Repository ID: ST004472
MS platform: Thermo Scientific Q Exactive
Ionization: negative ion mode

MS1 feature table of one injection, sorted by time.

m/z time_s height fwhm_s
131.044 745 4.5e5 2
290.088 745 1.5e5 7
185.157 745 6.8e5 5
92.063 745 2.5e5 4
118.083 745 1.0e5 5
92.007 745 2.0e5 5
244.977 745 1.7e5 5
128.035 746 5.3e5 4
125.900 746 1.1e5 6
125.900 748 1.2e5 1
185.157 748 4.1e5 4
98.007 748 2.3e5 17
220.949 748 2.7e5 4
156.030 748 1.6e5 7
247.949 748 1.1e5 5
200.020 749 6.8e5 7
131.035 749 1.4e5 16
116.972 749 2.8e5 29
112.040 749 1.5e5 10
125.018 750 4.9e5 17
265.083 750 3.2e5 7
74.044 750 1.0e5 6
184.993 750 2.6e5 6
227.086 750 2.0e5 52
220.945 750 1.4e5 6
125.900 750 1.1e5 4
209.949 752 1.2e5 18
121.944 753 1.0e5 27
119.947 753 3.4e5 26
253.086 754 1.7e5 8
92.928 754 1.3e5 19
185.158 755 1.4e5 5
143.991 755 1.2e5 40
76.970 756 1.4e5 81
102.056 759 6.6e5 29
246.056 759 1.3e5 15
362.102 761 1.2e5 8
261.067 761 1.7e5 22
208.934 762 1.6e5 21
241.012 763 1.4e5 8
114.936 763 1.9e5 23
259.130 764 3.5e5 16
224.023 764 4.4e5 7
101.061 765 2.9e5 26
303.002 765 1.6e5 10
491.093 765 1.3e5 5
513.075 765 1.3e5 6
330.021 766 3.5e5 9
327.046 766 2.1e5 8
304.061 766 1.8e5 15
254.015 767 1.2e5 37
152.986 768 1.1e5 8
235.953 770 6.0e5 33
265.083 772 4.6e5 10
95.033 772 1.8e5 14
320.073 772 1.1e5 11
290.088 773 1.8e5 8
159.030 773 6.1e5 11
101.061 773 2.4e5 2
145.070 774 2.9e5 4
251.974 774 1.7e5 10
144.957 775 2.7e5 4
313.018 775 1.2e5 6
166.996 775 2.9e5 10
334.999 775 1.0e5 7
101.061 776 2.7e5 2
332.992 776 2.0e5 5
269.002 776 5.1e5 6
309.040 777 3.3e5 8
225.013 777 1.1e5 6
141.038 778 3.3e5 8
97.049 778 1.4e5 6
243.092 778 1.2e5 8
124.010 779 1.2e5 8
362.103 779 1.5e5 7
99.006 780 2.7e5 64
212.067 781 1.8e5 9
131.046 781 1.5e5 6
172.958 781 1.4e5 60
278.000 782 5.7e5 54
140.963 782 1.2e5 21
224.023 784 4.3e5 9
190.015 784 1.2e5 18
192.990 784 1.2e5 19
136.891 786 4.3e5 36
253.086 786 3.9e5 9
92.928 786 1.7e5 7
250.981 786 1.7e5 11
114.964 786 1.6e5 9
135.895 786 1.5e5 44
94.925 786 1.1e5 7
173.003 786 1.1e5 27
152.986 788 1.8e5 9
144.958 789 5.1e5 10
100.992 789 1.3e5 7
175.047 789 1.1e5 7
368.077 789 1.1e5 12
229.991 791 5.9e5 12
332.992 791 5.4e5 7
313.018 791 2.4e5 7
334.999 791 1.5e5 7
297.998 791 1.2e5 10
356.981 791 1.2e5 11
144.959 793 3.3e5 13
78.035 793 1.6e5 9
141.070 793 1.2e5 23
159.066 793 1.2e5 26
277.050 795 2.3e5 10
151.018 795 1.2e5 18
83.025 796 7.6e5 76
304.061 796 2.9e5 13
114.965 796 2.8e5 6
249.052 796 1.8e5 9
145.068 796 1.8e5 6
153.981 796 1.5e5 13
165.040 796 1.4e5 33
127.897 796 1.3e5 37
122.975 796 1.2e5 30
140.964 796 1.2e5 34
306.048 796 1.1e5 29
99.045 796 1.1e5 10
119.976 798 4.4e5 27
234.062 798 1.1e5 6
259.091 799 8.4e5 12
200.054 799 7.8e5 16
118.009 799 5.3e5 10
118.091 799 5.3e5 12
292.016 799 2.6e5 14
304.134 799 2.5e5 13
398.123 799 2.2e5 16
334.063 799 2.0e5 14
176.009 799 1.9e5 15
119.048 799 1.5e5 19
374.094 799 1.5e5 13
237.109 799 1.1e5 12
115.921 799 1.0e5 23
194.906 801 1.5e5 31
280.028 801 1.2e5 16
141.071 801 1.0e5 39
118.010 803 5.4e5 14
302.045 803 4.2e5 15
273.052 803 3.9e5 9
116.934 803 2.1e5 37
100.040 803 1.8e5 22
224.803 803 1.7e5 11
356.171 803 1.3e5 54
425.123 803 1.0e5 18
123.902 804 8.2e5 40
115.040 804 6.2e5 109
132.868 804 4.4e5 12
145.050 804 4.1e5 10
217.003 804 4.0e5 45
116.928 804 2.7e5 33
134.865 804 2.4e5 12
231.098 804 2.0e5 15
207.081 804 1.7e5 8
148.991 804 1.6e5 6
308.098 804 1.5e5 9
236.953 804 1.3e5 52
359.125 804 1.2e5 11
136.863 804 1.1e5 12
226.801 804 1.1e5 12
100.004 804 1.1e5 56
118.092 805 5.8e5 20
320.047 805 3.1e5 33
125.900 805 3.0e5 34
202.072 805 2.9e5 15
244.113 806 6.7e5 65
207.073 806 1.6e5 13
188.138 806 1.3e5 10
331.072 806 1.3e5 10
225.017 806 1.1e5 8
171.066 807 1.2e5 23
273.034 807 1.1e5 7
122.033 808 1.8e5 113
79.957 808 1.4e5 39
170.046 809 3.7e5 8
230.039 809 2.3e5 9
286.102 809 1.7e5 8
316.140 809 1.6e5 9
256.082 811 5.5e5 8
99.009 811 3.8e5 9
188.139 811 1.9e5 8
336.050 811 1.8e5 12
302.124 811 1.8e5 7
96.969 811 1.6e5 57
135.030 811 1.4e5 28
193.065 811 1.4e5 9
189.088 811 1.1e5 10
275.113 811 1.1e5 10
156.027 811 1.0e5 10
784.149 812 5.8e5 8
250.992 812 5.7e5 7
174.040 812 4.2e5 8
74.044 812 2.7e5 6
347.103 812 2.6e5 11
103.040 812 2.2e5 12
86.025 812 1.9e5 36
259.057 812 1.6e5 14
138.970 812 1.1e5 9
